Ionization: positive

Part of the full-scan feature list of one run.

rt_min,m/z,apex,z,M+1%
2.94,141.102,5.9e4,-,-
2.94,259.092,5.8e4,-,-
2.94,296.097,4.7e4,-,-
2.96,185.129,6.3e4,-,-
2.96,312.051,5.3e4,-,-
2.99,515.079,2.2e5,1,18
2.99,537.185,1.3e5,-,-
2.99,446.095,1.3e5,-,-
2.99,248.113,1.2e5,-,-
2.99,448.094,7.7e4,-,-
2.99,170.093,7.6e4,-,-
2.99,420.094,6.8e4,-,-
2.99,374.071,6.2e4,-,-
2.99,514.083,5.9e4,-,-
2.99,531.054,5.6e4,-,-
2.99,272.096,5.5e4,-,-
2.99,405.131,5.1e4,-,-
2.99,213.123,4.6e4,-,-
2.99,237.108,4.2e4,-,-
3.01,184.108,4.3e5,-,-
3.01,304.299,3.0e5,-,-
3.01,246.097,2.9e5,-,-
3.01,264.107,2.7e5,-,-
3.01,146.980,2.4e5,-,-
3.01,189.087,1.6e5,-,-
3.01,170.118,1.5e5,-,-
3.01,156.029,1.2e5,-,-
3.01,132.066,1.1e5,-,-
3.01,542.153,9.2e4,-,-
3.01,188.128,6.9e4,-,-
3.01,180.066,5.9e4,-,-
3.01,596.161,5.8e4,-,-
3.01,255.170,5.7e4,-,-
3.01,167.093,5.6e4,-,-
3.01,477.091,5.3e4,-,-
3.01,313.103,4.6e4,-,-
3.04,198.076,4.1e5,1,10
3.04,218.066,1.9e5,-,-
3.04,216.087,8.7e4,-,-
3.04,164.067,6.3e4,-,-
3.04,230.102,6.2e4,-,-
3.04,246.170,5.4e4,-,-
3.04,173.056,5.1e4,-,-
3.04,572.162,4.7e4,-,-
3.07,216.050,1.5e5,-,-
3.07,172.060,8.8e4,-,-
3.07,200.055,7.0e4,-,-
3.07,261.059,4.7e4,-,-
3.09,453.104,6.1e4,-,-
3.12,234.097,4.6e5,-,-
3.12,166.098,4.4e5,-,-
3.12,476.090,2.3e5,-,-
3.12,629.184,1.0e5,-,-
3.12,369.102,8.8e4,-,-
3.12,306.081,7.5e4,-,-
3.12,287.098,6.9e4,-,-
3.12,710.190,6.4e4,-,-
3.12,285.071,5.3e4,-,-
3.14,157.170,2.7e5,-,-
3.14,246.061,2.3e5,-,-
3.14,567.134,1.5e5,-,-
3.14,569.163,8.5e4,-,-
3.14,692.215,7.5e4,-,-
3.14,325.103,7.1e4,-,-
3.14,404.100,6.8e4,-,-
3.14,368.118,6.2e4,-,-
3.14,229.155,5.8e4,-,-
3.14,392.099,4.9e4,-,-
3.14,680.479,4.6e4,-,-
3.14,228.232,4.5e4,-,-
3.17,422.157,3.6e5,-,-
3.17,380.134,2.7e5,-,-
3.17,330.084,2.6e5,-,-
3.17,423.142,2.4e5,-,-
3.17,294.099,2.4e5,-,-
3.17,711.187,2.2e5,1,32
3.17,386.086,2.1e5,-,-
3.17,366.155,1.7e5,-,-
3.17,347.054,1.5e5,-,-
3.17,588.138,1.4e5,-,-
3.17,345.097,1.4e5,-,-
3.17,412.126,1.3e5,-,-
3.17,587.141,1.2e5,-,-
3.17,186.040,1.2e5,-,-
3.17,628.168,1.2e5,-,-
3.17,540.155,1.1e5,-,-
3.17,398.146,1.0e5,-,-
3.17,350.125,1.0e5,-,-
3.17,421.161,1.0e5,-,-
3.17,350.037,9.8e4,-,-
3.17,352.121,9.7e4,-,-
3.17,447.130,8.3e4,-,-
3.17,627.171,8.3e4,-,-
3.17,451.029,7.4e4,-,-
3.17,417.082,5.8e4,-,-
3.17,791.563,5.6e4,-,-
3.17,142.086,4.7e4,-,-
3.19,277.072,4.9e5,-,-
3.19,435.054,4.1e5,1,17
3.19,277.015,3.9e5,-,-
